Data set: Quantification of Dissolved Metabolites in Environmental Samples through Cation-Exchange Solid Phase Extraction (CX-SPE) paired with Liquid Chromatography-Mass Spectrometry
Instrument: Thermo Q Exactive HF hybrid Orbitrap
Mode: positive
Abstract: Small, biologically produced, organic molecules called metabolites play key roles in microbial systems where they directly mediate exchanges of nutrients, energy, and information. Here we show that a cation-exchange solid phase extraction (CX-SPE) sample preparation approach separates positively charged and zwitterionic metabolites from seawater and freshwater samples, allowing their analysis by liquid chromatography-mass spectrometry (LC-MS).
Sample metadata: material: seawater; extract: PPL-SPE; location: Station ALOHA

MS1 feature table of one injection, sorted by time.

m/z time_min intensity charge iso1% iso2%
91.030 14.30 1.8e5 - - -
165.071 14.30 1.8e4 - - -
322.910 14.31 2.4e4 - - -
122.007 14.33 6.6e4 - - -
244.202 14.43 2.4e4 - - -
105.045 14.46 6.5e4 - - -
196.941 14.46 3.2e4 - - -
96.958 14.49 1.9e4 - - -
156.949 14.56 6.1e4 - - -
143.049 14.56 2.6e4 - - -
262.913 14.56 2.0e4 - - -
310.877 14.58 3.1e4 - - -
134.967 14.58 3.0e4 - - -
204.913 14.59 1.4e5 - - -
276.898 14.59 3.7e4 - - -
298.880 14.59 2.6e4 - - -
376.008 14.59 2.1e4 - - -
142.052 14.59 1.9e4 - - -
180.895 14.61 6.1e4 - - -
270.885 14.61 6.0e4 - - -
223.945 14.61 3.3e4 - - -
166.916 14.61 3.1e4 - - -
222.911 14.61 3.0e4 - - -
300.844 14.61 2.2e4 - - -
346.844 14.61 2.2e4 - - -
322.826 14.61 1.8e4 - - -
284.870 14.63 1.5e5 - - -
306.852 14.63 8.8e4 - - -
354.027 14.63 8.6e4 - - -
404.819 14.63 5.8e4 - - -
224.979 14.63 4.0e4 - - -
278.862 14.64 6.2e4 - - -
502.788 14.64 5.7e4 - - -
473.976 14.64 5.7e4 - - -
264.884 14.64 5.5e4 - - -
252.138 14.64 4.0e4 - - -
398.811 14.64 3.9e4 - - -
460.815 14.64 3.1e4 - - -
384.832 14.64 2.3e4 - - -
194.085 14.66 9.4e4 - - -
168.069 14.66 2.8e4 - - -
832.902 14.67 2.2e4 - - -
91.030 14.70 1.7e5 - - -
323.057 14.70 9.3e4 - - -
369.967 14.70 3.2e4 - - -
294.975 14.70 2.9e4 - - -
590.064 14.70 2.7e4 - - -
768.971 14.70 2.2e4 - - -
535.507 14.70 1.9e4 - - -
211.005 14.70 1.9e4 - - -
237.947 14.70 1.7e4 - - -
597.959 14.72 1.8e5 - - -
244.024 14.72 1.8e5 1 14 -
235.951 14.72 1.7e5 - - -
220.916 14.72 1.4e5 - - -
365.011 14.72 9.9e4 - - -
465.926 14.72 9.7e4 1 22 33
120.957 14.72 7.0e4 - - -
139.979 14.72 6.8e4 - - -
827.947 14.72 6.8e4 - - -
153.957 14.72 5.5e4 - - -
260.001 14.72 4.8e4 - - -
254.973 14.72 4.8e4 - - -
116.002 14.72 4.4e4 - - -
765.495 14.72 4.4e4 1 66 -
460.983 14.72 3.6e4 - - -
250.026 14.72 3.5e4 - - -
714.950 14.72 3.4e4 - - -
345.989 14.72 2.8e4 - - -
651.499 14.72 2.4e4 - - -
350.944 14.72 2.1e4 - - -
98.985 14.72 2.1e4 - - -
278.891 14.72 1.9e4 - - -
180.102 14.72 1.8e4 - - -
250.018 14.74 1.6e5 - - -
822.992 14.74 1.5e5 1 31 29
179.010 14.74 1.3e5 - - -
712.953 14.74 1.1e5 - - -
94.046 14.74 9.9e4 - - -
276.965 14.74 9.3e4 1 16 -
391.959 14.74 7.5e4 - - -
350.932 14.74 6.0e4 - - -
135.032 14.74 5.0e4 - - -
484.961 14.74 4.5e4 - - -
575.978 14.74 4.3e4 - - -
249.020 14.74 3.9e4 - - -
134.027 14.74 3.8e4 - - -
232.991 14.74 3.7e4 - - -
134.025 14.74 3.6e4 - - -
650.501 14.74 3.4e4 - - -
364.014 14.74 3.2e4 - - -
710.475 14.74 3.2e4 - - -
262.034 14.74 2.9e4 - - -
317.991 14.74 2.9e4 - - -
481.904 14.74 2.5e4 - - -
829.944 14.74 2.4e4 - - -
268.951 14.74 2.1e4 - - -
77.039 14.74 2.0e4 - - -
333.969 14.74 2.0e4 - - -
112.062 14.75 6.7e4 - - -
292.942 14.75 4.5e4 - - -
97.051 14.75 2.3e4 - - -
144.081 14.75 1.9e4 - - -
599.955 14.77 3.7e4 - - -
580.918 14.77 3.2e4 - - -
126.078 14.77 3.2e4 - - -
366.910 14.77 3.0e4 - - -
825.470 14.77 2.9e4 - - -
880.489 14.77 1.9e4 - - -
186.055 14.77 1.7e4 - - -
450.888 14.77 1.7e4 - - -
218.975 14.78 5.5e4 - - -
470.881 14.78 3.1e4 - - -
322.855 14.78 2.8e4 - - -
695.914 14.78 2.4e4 - - -
278.962 14.78 2.0e4 - - -
595.482 14.78 1.8e4 - - -
202.997 14.80 2.0e5 1 12 16
265.004 14.80 1.5e5 - - -
221.008 14.80 9.3e4 - - -
652.978 14.80 2.4e4 - - -
713.952 14.80 2.2e4 - - -
220.133 14.80 1.7e4 - - -
767.972 14.81 2.7e4 - - -
393.956 14.81 2.0e4 - - -
770.450 14.81 2.0e4 - - -
442.804 14.83 2.4e4 - - -
711.474 14.83 2.0e4 - - -
164.107 14.85 1.9e4 - - -
213.094 14.87 4.5e4 - - -
226.122 14.87 4.5e4 - - -
717.908 14.87 3.8e4 - - -
246.021 14.87 2.8e4 - - -
217.085 14.87 1.9e4 - - -
236.985 14.87 1.9e4 - - -
655.456 14.87 1.7e4 - - -
217.077 14.88 1.3e5 - - -
251.991 14.88 4.6e4 - - -
216.078 14.88 4.2e4 - - -
602.915 14.93 5.7e4 - - -
158.913 14.93 5.4e4 - - -
170.118 14.93 2.3e4 - - -
183.965 14.95 9.8e4 - - -
290.073 14.95 7.6e4 - - -
372.926 14.95 6.3e4 - - -
487.921 14.95 5.4e4 - - -
607.870 14.95 4.1e4 - - -
292.014 14.95 2.9e4 - - -
257.933 14.96 1.3e5 - - -
105.045 14.96 6.3e4 - - -
144.934 14.96 3.5e4 - - -
722.864 14.96 2.4e4 - - -
98.061 14.96 2.3e4 - - -
473.958 14.96 1.8e4 - - -
397.398 14.96 1.7e4 - - -
278.862 14.98 8.1e4 - - -
240.906 14.98 7.2e4 - - -
377.882 14.98 5.5e4 - - -
492.876 14.98 4.3e4 - - -
497.832 14.98 3.7e4 - - -
727.819 14.98 2.6e4 - - -
475.836 14.98 2.4e4 - - -
441.271 14.99 8.5e4 1 23 -
264.884 14.99 5.1e4 - - -
398.811 14.99 4.2e4 - - -
617.781 14.99 3.2e4 - - -
612.825 14.99 2.8e4 - - -
401.870 14.99 2.1e4 - - -
216.095 14.99 2.1e4 - - -
518.761 14.99 2.1e4 - - -
502.788 15.01 6.3e4 - - -
340.865 15.01 6.0e4 - - -
252.138 15.01 4.1e4 - - -
460.815 15.01 3.5e4 - - -
384.832 15.01 3.4e4 - - -
296.046 15.01 3.0e4 - - -
622.736 15.01 2.8e4 - - -
593.925 15.03 2.4e4 - - -
354.027 15.05 9.4e4 - - -
404.819 15.05 7.5e4 - - -
473.976 15.05 5.9e4 - - -
91.051 15.05 5.4e4 - - -
524.770 15.05 3.0e4 - - -
325.884 15.05 2.0e4 - - -
312.041 15.05 1.9e4 - - -
284.870 15.06 1.8e5 - - -
272.970 15.06 1.1e5 - - -
303.902 15.06 2.6e4 - - -
306.852 15.08 9.8e4 - - -
426.802 15.08 3.0e4 - - -
300.844 15.08 2.9e4 - - -
324.850 15.08 1.9e4 - - -
180.895 15.10 6.5e4 - - -
346.844 15.10 3.4e4 - - -
322.826 15.10 2.2e4 - - -
224.979 15.13 4.7e4 - - -
223.945 15.13 4.2e4 - - -
204.913 15.14 1.8e5 - - -
166.916 15.14 3.6e4 - - -
220.887 15.14 3.0e4 - - -
